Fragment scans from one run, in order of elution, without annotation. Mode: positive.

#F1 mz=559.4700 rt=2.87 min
m/z & Intensity \\
559.4699 & 100 \\
542.3502 & 7 \\
447.3513 & 6 \\
374.1082 & 5 \\
500.3197 & 5 \\
542.2729 & 4 \\
360.0672 & 3 \\
358.0639 & 3 \\
557.5327 & 3 \\
542.1438 & 2 \\
542.4373 & 2 \\
541.4647 & 2 \\
226.1811 & 2 \\
376.1123 & 2 \\
59.0660 & 2 \\
145.1022 & 2 \\
245.2346 & 2 \\
207.0360 & 1 \\

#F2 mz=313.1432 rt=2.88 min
m/z & Intensity \\
149.0228 & 100 \\
91.0559 & 64 \\
313.1476 & 53 \\
205.0846 & 34 \\
296.2762 & 11 \\
121.0283 & 5 \\
65.0412 & 4 \\

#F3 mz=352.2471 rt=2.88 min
m/z & Intensity \\
74.0988 & 100 \\
352.2519 & 93 \\
101.0607 & 9 \\
335.2914 & 6 \\
181.0863 & 4 \\

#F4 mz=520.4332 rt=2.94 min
m/z & Intensity \\
503.4200 & 100 \\
520.4358 & 94 \\
503.3969 & 81 \\
279.2369 & 47 \\
467.3800 & 45 \\
184.0812 & 41 \\
485.4068 & 32 \\
279.2295 & 25 \\
223.1671 & 24 \\
251.2031 & 21 \\
337.0681 & 19 \\
129.1043 & 12 \\
503.3066 & 12 \\
391.2753 & 10 \\
503.2867 & 9 \\
184.0731 & 7 \\
125.0061 & 6 \\
119.0890 & 6 \\

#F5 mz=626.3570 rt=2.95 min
m/z & Intensity \\
626.3542 & 100 \\
88.1121 & 14 \\
609.4037 & 6 \\
609.4986 & 5 \\
433.3756 & 4 \\
59.0629 & 2 \\

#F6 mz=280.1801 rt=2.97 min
m/z & Intensity \\
150.0262 & 100 \\
149.0226 & 96 \\
206.0887 & 18 \\
205.0841 & 5 \\
121.0275 & 5 \\

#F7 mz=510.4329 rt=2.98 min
m/z & Intensity \\
510.4283 & 100 \\
493.4164 & 50 \\
184.0720 & 23 \\
492.3374 & 14 \\
493.3781 & 11 \\
104.1058 & 9 \\
124.9935 & 7 \\
508.8260 & 6 \\
327.2828 & 5 \\
299.3047 & 5 \\
283.1736 & 5 \\
133.0812 & 4 \\

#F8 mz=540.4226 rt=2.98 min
m/z & Intensity \\
523.4342 & 100 \\
505.4192 & 64 \\
487.4157 & 53 \\
469.4009 & 49 \\
251.2028 & 30 \\
505.4470 & 15 \\
195.1381 & 15 \\
165.0907 & 13 \\
523.3925 & 12 \\
459.4122 & 11 \\
372.9763 & 8 \\
207.1078 & 7 \\
191.1004 & 7 \\
253.0989 & 6 \\
451.3851 & 6 \\

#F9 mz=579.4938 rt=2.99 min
m/z & Intensity \\
301.1403 & 100 \\
561.4904 & 22 \\
534.2897 & 8 \\

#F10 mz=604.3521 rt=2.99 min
m/z & Intensity \\
74.0969 & 100 \\
435.1766 & 88 \\
531.2852 & 83 \\
324.2766 & 70 \\
587.3559 & 58 \\
587.3129 & 51 \\
587.2926 & 44 \\
323.2755 & 43 \\
436.1503 & 25 \\
229.0001 & 18 \\

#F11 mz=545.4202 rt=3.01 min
m/z & Intensity \\
435.1690 & 100 \\
229.0038 & 27 \\
545.4155 & 26 \\
183.0410 & 13 \\
379.1072 & 8 \\
165.0302 & 4 \\

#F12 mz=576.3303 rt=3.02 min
m/z & Intensity \\
531.2727 & 100 \\
576.3312 & 97 \\
119.0870 & 30 \\
558.4553 & 16 \\
133.0660 & 15 \\
263.1281 & 14 \\
411.1889 & 10 \\
307.1178 & 5 \\
516.2369 & 5 \\
397.1941 & 4 \\
397.2124 & 4 \\

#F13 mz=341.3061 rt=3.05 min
m/z & Intensity \\
59.0639 & 100 \\
341.3101 & 97 \\
165.0650 & 63 \\
215.0267 & 62 \\
229.0345 & 53 \\
296.9581 & 36 \\
281.2557 & 23 \\
197.0842 & 20 \\
152.0584 & 9 \\

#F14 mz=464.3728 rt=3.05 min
m/z & Intensity \\
74.0978 & 100 \\
446.3528 & 29 \\
429.0844 & 23 \\
73.0799 & 5 \\

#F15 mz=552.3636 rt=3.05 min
m/z & Intensity \\
535.3439 & 100 \\
552.3620 & 57 \\
184.0726 & 42 \\
119.0844 & 28 \\
415.2458 & 21 \\
534.4563 & 16 \\
494.2344 & 12 \\
401.2946 & 8 \\
535.3088 & 7 \\
247.1748 & 5 \\
133.0667 & 5 \\
125.0030 & 5 \\
392.3256 & 4 \\

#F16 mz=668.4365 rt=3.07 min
m/z & Intensity \\
668.4404 & 100 \\
651.3263 & 12 \\
59.0629 & 6 \\
633.5341 & 4 \\
605.4941 & 4 \\
595.2676 & 2 \\

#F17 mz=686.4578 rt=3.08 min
m/z & Intensity \\
391.2851 & 100 \\
279.1587 & 42 \\
149.0234 & 32 \\
686.4653 & 15 \\
205.0828 & 11 \\
408.3099 & 8 \\
167.0330 & 7 \\
261.1456 & 6 \\

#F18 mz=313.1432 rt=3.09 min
m/z & Intensity \\
149.0209 & 100 \\
91.0544 & 75 \\
313.1435 & 54 \\
205.0894 & 27 \\
239.0721 & 14 \\
295.2153 & 12 \\

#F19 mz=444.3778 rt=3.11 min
m/z & Intensity \\
310.2098 & 100 \\
381.3813 & 84 \\
324.2233 & 28 \\
384.2535 & 27 \\
309.2076 & 21 \\
185.1187 & 16 \\
59.0681 & 15 \\
384.2691 & 14 \\
324.2423 & 13 \\
328.2327 & 9 \\
323.2245 & 9 \\
302.1377 & 8 \\
59.0606 & 8 \\
409.3742 & 5 \\

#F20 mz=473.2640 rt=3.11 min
m/z & Intensity \\
473.2617 & 100 \\
413.2668 & 17 \\
59.0630 & 14 \\
219.1769 & 5 \\
456.3946 & 4 \\
59.0724 & 2 \\
413.2328 & 1 \\
301.1387 & 1 \\

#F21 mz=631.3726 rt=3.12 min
m/z & Intensity \\
631.3719 & 100 \\
455.3429 & 4 \\
59.0617 & 4 \\
301.1400 & 3 \\
59.0664 & 2 \\
161.1260 & 1 \\

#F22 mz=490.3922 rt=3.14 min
m/z & Intensity \\
490.3933 & 100 \\
100.1120 & 33 \\
473.3001 & 25 \\
455.3208 & 13 \\
455.3588 & 13 \\
430.2778 & 10 \\
473.3618 & 7 \\
59.0669 & 6 \\
449.3387 & 6 \\
414.3644 & 6 \\
389.2408 & 6 \\
195.0859 & 6 \\
414.3457 & 4 \\
429.2756 & 2 \\
339.1895 & 2 \\
321.0272 & 2 \\

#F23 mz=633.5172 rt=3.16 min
m/z & Intensity \\
616.1748 & 100 \\
615.4478 & 47 \\
616.2097 & 41 \\
353.2024 & 37 \\
59.0617 & 35 \\
339.2402 & 23 \\
598.4137 & 20 \\
573.2728 & 17 \\
631.4180 & 14 \\
615.4096 & 12 \\
353.2805 & 10 \\
498.1720 & 9 \\
307.2440 & 7 \\
289.1080 & 7 \\
617.1881 & 7 \\
598.4431 & 7 \\

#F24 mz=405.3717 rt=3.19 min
m/z & Intensity \\
323.2252 & 100 \\
405.3731 & 69 \\
364.2473 & 23 \\
323.2493 & 11 \\
345.2278 & 9 \\
345.2114 & 6 \\
95.0855 & 5 \\
341.2453 & 5 \\

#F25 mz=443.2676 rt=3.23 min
m/z & Intensity \\
323.2256 & 100 \\
443.2678 & 57 \\
309.2100 & 30 \\
383.2464 & 29 \\
383.2825 & 5 \\
324.2251 & 4 \\

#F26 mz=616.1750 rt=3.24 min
m/z & Intensity \\
616.1755 & 100 \\
557.1669 & 11 \\
497.1328 & 2 \\
562.4725 & 2 \\
213.1260 & 2 \\
317.2776 & 1 \\
281.2401 & 1 \\

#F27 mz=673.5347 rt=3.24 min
m/z & Intensity \\
673.5359 & 100 \\
329.2414 & 95 \\
367.2812 & 27 \\
613.5047 & 18 \\
389.2711 & 6 \\
631.5153 & 4 \\

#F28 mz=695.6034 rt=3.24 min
m/z & Intensity \\
351.3089 & 100 \\
580.5342 & 86 \\
695.6037 & 31 \\
635.4622 & 19 \\
59.0633 & 14 \\
677.4661 & 9 \\
413.2574 & 7 \\
635.4122 & 7 \\
579.5266 & 7 \\
407.2737 & 7 \\
329.2562 & 6 \\

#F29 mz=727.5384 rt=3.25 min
m/z & Intensity \\
667.5177 & 100 \\
727.5304 & 26 \\
443.2686 & 16 \\
607.5004 & 14 \\
309.2123 & 13 \\
323.2249 & 7 \\
383.2438 & 5 \\

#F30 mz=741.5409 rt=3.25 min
m/z & Intensity \\
741.5507 & 100 \\
681.5157 & 51 \\
397.2852 & 42 \\
184.0681 & 24 \\
681.4893 & 9 \\

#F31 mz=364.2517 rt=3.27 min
m/z & Intensity \\
323.2262 & 100 \\
329.2952 & 44 \\
347.3094 & 30 \\
253.2581 & 11 \\
151.0979 & 8 \\
255.2573 & 8 \\
347.3252 & 6 \\
150.0276 & 6 \\
328.2996 & 6 \\
323.1539 & 6 \\
89.0611 & 5 \\
86.0723 & 5 \\

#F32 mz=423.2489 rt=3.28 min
m/z & Intensity \\
323.2173 & 100 \\
323.2362 & 86 \\
382.2180 & 62 \\
363.2298 & 45 \\
405.3585 & 40 \\
321.1855 & 28 \\
423.2510 & 25 \\
341.1969 & 15 \\
158.9950 & 10 \\

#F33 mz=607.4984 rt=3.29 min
m/z & Intensity \\
301.1448 & 100 \\
329.2472 & 90 \\
607.4931 & 59 \\
323.2290 & 51 \\
547.2279 & 29 \\
589.3557 & 21 \\
563.2365 & 17 \\
485.2200 & 15 \\
329.2242 & 13 \\
549.3298 & 12 \\
431.3899 & 11 \\
590.4870 & 9 \\
329.1595 & 6 \\
572.4803 & 6 \\

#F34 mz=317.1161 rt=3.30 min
m/z & Intensity \\
317.1133 & 100 \\
281.2517 & 11 \\
300.2624 & 8 \\
299.2591 & 5 \\
246.2322 & 5 \\
233.1937 & 5 \\
281.2337 & 4 \\
282.2437 & 3 \\
282.2551 & 3 \\
256.9543 & 3 \\
149.1285 & 2 \\
263.2358 & 2 \\
300.2160 & 2 \\
299.2428 & 2 \\
256.9687 & 2 \\
102.0956 & 2 \\
155.1387 & 1 \\
133.1065 & 1 \\

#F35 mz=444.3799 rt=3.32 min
m/z & Intensity \\
444.3811 & 100 \\
59.0632 & 25 \\
324.2251 & 21 \\
427.3846 & 11 \\
384.2487 & 10 \\
381.3812 & 6 \\
323.2303 & 5 \\
310.2163 & 5 \\
185.1152 & 4 \\
363.3659 & 2 \\
199.1700 & 2 \\
409.3826 & 2 \\
139.1132 & 2 \\
427.2933 & 1 \\

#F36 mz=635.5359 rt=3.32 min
m/z & Intensity \\
635.5277 & 100 \\
59.0630 & 12 \\
329.2416 & 5 \\
355.2104 & 4 \\
600.4847 & 2 \\
617.4820 & 2 \\
618.4153 & 2 \\
575.3804 & 2 \\
373.2254 & 1 \\
599.3940 & 1 \\
553.2661 & 1 \\
59.0852 & 1 \\
599.4821 & 1 \\
163.1092 & 1 \\

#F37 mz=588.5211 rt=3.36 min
m/z & Intensity \\
588.5165 & 100 \\
281.2443 & 77 \\
571.5024 & 67 \\
571.3732 & 45 \\
299.2525 & 35 \\
571.4040 & 32 \\
571.4667 & 32 \\
451.4361 & 23 \\
425.3444 & 17 \\
263.2474 & 16 \\
245.2330 & 15 \\
530.2697 & 15 \\
503.3698 & 15 \\
309.2750 & 14 \\
553.4597 & 11 \\
425.3546 & 10 \\
553.4846 & 8 \\
119.0855 & 6 \\

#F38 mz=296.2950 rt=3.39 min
m/z & Intensity \\
149.0227 & 100 \\
296.2942 & 19 \\
279.1591 & 18 \\
205.0848 & 18 \\

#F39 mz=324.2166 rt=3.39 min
m/z & Intensity \\
149.0249 & 100 \\
307.1559 & 65 \\
112.0758 & 61 \\
279.1618 & 60 \\
205.0826 & 58 \\
146.0582 & 47 \\
289.1603 & 39 \\
307.1918 & 20 \\
279.1489 & 19 \\
214.1222 & 17 \\
279.1751 & 13 \\
125.0548 & 9 \\
306.2031 & 7 \\
289.1749 & 7 \\

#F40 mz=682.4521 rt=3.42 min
m/z & Intensity \\
682.4532 & 100 \\
665.3445 & 19 \\
581.2859 & 12 \\
531.2745 & 11 \\
637.3295 & 11 \\
637.3595 & 10 \\
609.2780 & 10 \\
133.0647 & 6 \\
119.0888 & 6 \\
673.9805 & 6 \\
397.1990 & 5 \\
59.0611 & 5 \\
279.1218 & 5 \\
581.2502 & 4 \\
411.1781 & 3 \\
237.1655 & 3 \\
279.1147 & 2 \\
59.0682 & 1 \\

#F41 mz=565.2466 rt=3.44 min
m/z & Intensity \\
565.2440 & 100 \\
509.1796 & 25 \\
223.0611 & 13 \\
279.1201 & 9 \\
175.0399 & 7 \\
548.3315 & 3 \\
509.2184 & 3 \\

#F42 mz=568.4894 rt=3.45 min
m/z & Intensity \\
533.4567 & 100 \\
551.4705 & 46 \\
279.2374 & 36 \\
551.4419 & 30 \\
497.4294 & 25 \\
515.4391 & 23 \\
533.4403 & 22 \\
515.4566 & 14 \\
415.3610 & 13 \\
533.4828 & 11 \\
487.4403 & 10 \\
533.5023 & 7 \\
473.4438 & 7 \\

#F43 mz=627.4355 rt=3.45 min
m/z & Intensity \\
627.4288 & 100 \\
59.0628 & 6 \\
567.3646 & 4 \\

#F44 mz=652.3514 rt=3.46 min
m/z & Intensity \\
652.3532 & 100 \\
88.1158 & 10 \\
635.3883 & 1 \\
262.1451 & 1 \\

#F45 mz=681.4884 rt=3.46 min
m/z & Intensity \\
681.4878 & 100 \\
664.4751 & 23 \\
607.2565 & 22 \\
664.4510 & 21 \\
552.3278 & 17 \\
621.3105 & 14 \\
301.1479 & 13 \\
608.3805 & 9 \\
672.9615 & 5 \\

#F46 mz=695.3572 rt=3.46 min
m/z & Intensity \\
580.5490 & 100 \\
580.5045 & 21 \\
635.4488 & 16 \\
59.0618 & 15 \\
635.3741 & 9 \\
591.3485 & 6 \\
413.2551 & 5 \\
407.2573 & 5 \\

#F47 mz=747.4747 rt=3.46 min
m/z & Intensity \\
747.4772 & 100 \\
618.3120 & 85 \\
562.2501 & 33 \\
506.1901 & 33 \\
730.4291 & 23 \\
674.3804 & 22 \\
276.0987 & 16 \\
600.2855 & 7 \\
618.3530 & 7 \\
730.4683 & 6 \\
438.1910 & 5 \\
382.1457 & 5 \\
674.3525 & 5 \\
562.2734 & 4 \\
674.4020 & 4 \\

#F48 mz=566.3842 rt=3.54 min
m/z & Intensity \\
566.3853 & 100 \\
549.3622 & 87 \\
548.3807 & 19 \\
531.4333 & 18 \\
119.0845 & 17 \\
549.4479 & 11 \\
429.2656 & 7 \\
510.1805 & 6 \\
415.2731 & 5 \\
531.4495 & 5 \\
184.0709 & 4 \\
548.5045 & 4 \\
443.3485 & 4 \\

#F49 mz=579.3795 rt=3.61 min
m/z & Intensity \\
301.1397 & 100 \\
579.3800 & 30 \\
561.4807 & 11 \\

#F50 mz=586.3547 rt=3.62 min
m/z & Intensity \\
569.3377 & 100 \\
569.3120 & 62 \\
119.0866 & 51 \\
569.4614 & 43 \\
586.3565 & 38 \\
569.3751 & 38 \\
413.2690 & 25 \\
569.4469 & 19 \\
523.4625 & 15 \\
439.3588 & 14 \\
367.1602 & 13 \\
281.1418 & 9 \\
88.1112 & 8 \\
435.3210 & 8 \\
569.3981 & 7 \\
196.0995 & 6 \\
85.0961 & 5 \\

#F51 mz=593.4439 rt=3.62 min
m/z & Intensity \\
593.4457 & 100 \\
584.9360 & 20 \\
558.4556 & 14 \\
576.3521 & 14 \\
576.4489 & 13 \\
575.4631 & 13 \\
279.2256 & 8 \\
558.4863 & 5 \\
89.0631 & 5 \\
413.2719 & 4 \\
133.0820 & 4 \\
59.0603 & 3 \\
280.2279 & 3 \\
576.4844 & 3 \\
533.2270 & 2 \\
298.3032 & 2 \\
403.3504 & 2 \\
145.1054 & 1 \\

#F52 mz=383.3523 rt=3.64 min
m/z & Intensity \\
301.1424 & 100 \\
109.1018 & 35 \\
365.3319 & 23 \\
322.9865 & 5 \\
323.2573 & 5 \\
163.1550 & 5 \\
81.0735 & 5 \\
239.2447 & 5 \\

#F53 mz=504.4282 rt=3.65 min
m/z & Intensity \\
428.3525 & 100 \\
428.3714 & 48 \\
446.3856 & 36 \\
446.3577 & 26 \\
165.0925 & 25 \\
391.2879 & 24 \\
88.1118 & 23 \\
149.0232 & 23 \\
133.0636 & 14 \\
187.1516 & 13 \\
59.0644 & 13 \\
487.2887 & 11 \\
446.4004 & 10 \\
133.0738 & 9 \\
469.3468 & 5 \\

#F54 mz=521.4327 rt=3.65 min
m/z & Intensity \\
59.0614 & 100 \\

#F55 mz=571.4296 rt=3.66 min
m/z & Intensity \\
571.4263 & 100 \\
562.9238 & 35 \\
413.2602 & 23 \\
554.4778 & 22 \\
273.1852 & 8 \\
413.2762 & 7 \\
177.1108 & 6 \\
562.8959 & 6 \\
562.9070 & 6 \\
554.5147 & 3 \\

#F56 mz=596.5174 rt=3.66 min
m/z & Intensity \\
561.4896 & 100 \\
579.4871 & 49 \\
543.4805 & 43 \\
596.5107 & 43 \\
525.4859 & 10 \\
525.4609 & 9 \\
579.5159 & 8 \\
405.3629 & 7 \\
579.2788 & 7 \\
578.4863 & 4 \\

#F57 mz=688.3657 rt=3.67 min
m/z & Intensity \\
688.3696 & 100 \\
392.2862 & 74 \\
391.2790 & 61 \\
671.3384 & 47 \\
279.1594 & 39 \\
393.2893 & 35 \\
149.0227 & 30 \\
671.4882 & 30 \\
431.2244 & 22 \\
551.2676 & 21 \\
551.3028 & 18 \\
653.4590 & 16 \\
167.0296 & 13 \\
280.1614 & 12 \\
431.2070 & 11 \\
261.1512 & 10 \\
281.1755 & 9 \\
105.0733 & 9 \\

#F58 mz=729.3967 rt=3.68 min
m/z & Intensity \\
729.3892 & 100 \\
59.0647 & 5 \\
218.8434 & 2 \\
669.3561 & 2 \\
609.3854 & 2 \\

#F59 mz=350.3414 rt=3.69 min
m/z & Intensity \\
350.3400 & 100 \\
112.0768 & 2 \\
333.3092 & 2 \\
266.1545 & 2 \\
86.0965 & 2 \\
168.1444 & 1 \\
315.9315 & 1 \\

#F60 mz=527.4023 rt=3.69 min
m/z & Intensity \\
527.4050 & 100 \\
518.8857 & 48 \\
255.2232 & 13 \\
133.0918 & 7 \\
133.0827 & 7 \\
510.3730 & 5 \\
177.1137 & 4 \\
221.1382 & 3 \\
492.3735 & 2 \\
384.2306 & 2 \\

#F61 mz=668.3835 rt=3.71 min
m/z & Intensity \\
651.3551 & 100 \\
668.3921 & 24 \\
595.2872 & 12 \\
353.1861 & 8 \\

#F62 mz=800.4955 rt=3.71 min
m/z & Intensity \\
800.5013 & 100 \\
392.2908 & 45 \\
391.2830 & 28 \\
393.2883 & 24 \\
184.0749 & 8 \\
150.0278 & 7 \\
782.5881 & 4 \\
783.5024 & 4 \\
149.0217 & 4 \\
635.3929 & 4 \\
782.5633 & 3 \\
59.0631 & 3 \\
167.0368 & 3 \\
637.2497 & 3 \\
279.1668 & 3 \\
409.3030 & 2 \\

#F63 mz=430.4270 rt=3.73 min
m/z & Intensity \\
395.3891 & 100 \\
377.3740 & 39 \\
430.4209 & 22 \\
359.3656 & 11 \\
413.3738 & 6 \\
283.2639 & 6 \\
413.3582 & 5 \\
395.3056 & 4 \\

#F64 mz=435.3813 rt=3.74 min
m/z & Intensity \\
435.3840 & 100 \\
417.3814 & 12 \\
418.1598 & 6 \\
375.2990 & 3 \\
88.1137 & 2 \\
59.0605 & 2 \\
184.0790 & 1 \\
400.3250 & 1 \\
95.0878 & 1 \\
374.9429 & 1 \\
315.2708 & 1 \\
59.0678 & 1 \\
117.0910 & 1 \\
157.1059 & 1 \\

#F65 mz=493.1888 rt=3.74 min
m/z & Intensity \\
493.1943 & 100 \\
463.1808 & 31 \\
102.1290 & 20 \\
117.0100 & 15 \\
103.1318 & 6 \\
103.0902 & 5 \\
235.0478 & 3 \\
476.3022 & 3 \\
88.1098 & 1 \\

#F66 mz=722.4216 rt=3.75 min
m/z & Intensity \\
722.4286 & 100 \\
413.2713 & 29 \\
705.4833 & 13 \\
88.1136 & 9 \\
662.1574 & 9 \\
332.1583 & 8 \\
607.5638 & 5 \\
133.0958 & 2 \\

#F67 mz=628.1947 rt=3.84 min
m/z & Intensity \\
371.0994 & 100 \\
628.1940 & 80 \\
355.0692 & 79 \\
445.1196 & 24 \\
223.0627 & 21 \\
281.0514 & 15 \\
266.9993 & 14 \\
341.0181 & 14 \\
429.0881 & 12 \\
593.1613 & 8 \\
297.0846 & 6 \\
611.1644 & 6 \\
207.0328 & 5 \\

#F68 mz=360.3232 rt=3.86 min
m/z & Intensity \\
163.0739 & 100 \\
301.1375 & 65 \\
343.1580 & 46 \\
105.0328 & 25 \\
105.0702 & 17 \\
343.0995 & 11 \\
325.2004 & 11 \\
214.9490 & 9 \\
105.0422 & 6 \\

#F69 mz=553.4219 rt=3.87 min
m/z & Intensity \\
553.4227 & 100 \\
59.0640 & 9 \\
499.4529 & 4 \\
517.4486 & 2 \\

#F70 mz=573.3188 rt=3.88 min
m/z & Intensity \\
573.3200 & 100 \\
161.1307 & 75 \\
119.0818 & 21 \\
321.2519 & 6 \\
133.1014 & 4 \\

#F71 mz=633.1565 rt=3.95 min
m/z & Intensity \\
184.0736 & 100 \\
498.1415 & 37 \\
376.1068 & 32 \\
357.0697 & 27 \\
571.1963 & 22 \\
71.0635 & 16 \\
616.1981 & 15 \\
243.0787 & 13 \\
359.0488 & 12 \\
355.0775 & 12 \\
598.1497 & 10 \\
358.0692 & 8 \\
335.1788 & 8 \\
283.0407 & 7 \\
283.0645 & 7 \\

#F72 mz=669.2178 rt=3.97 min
m/z & Intensity \\
219.1746 & 100 \\
669.2083 & 92 \\
59.0625 & 32 \\
413.2576 & 28 \\
596.3691 & 24 \\
596.3442 & 12 \\
279.0878 & 11 \\
606.8770 & 10 \\
597.4432 & 10 \\
596.3906 & 8 \\
587.4468 & 7 \\
279.1327 & 5 \\

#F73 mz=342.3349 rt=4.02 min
m/z & Intensity \\
301.1420 & 100 \\
325.3098 & 20 \\
342.3342 & 11 \\

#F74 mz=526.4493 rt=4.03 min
m/z & Intensity \\
88.1126 & 100 \\
473.4323 & 34 \\
413.2817 & 32 \\
223.0647 & 31 \\
413.2507 & 16 \\

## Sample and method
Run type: pooled QC
Study: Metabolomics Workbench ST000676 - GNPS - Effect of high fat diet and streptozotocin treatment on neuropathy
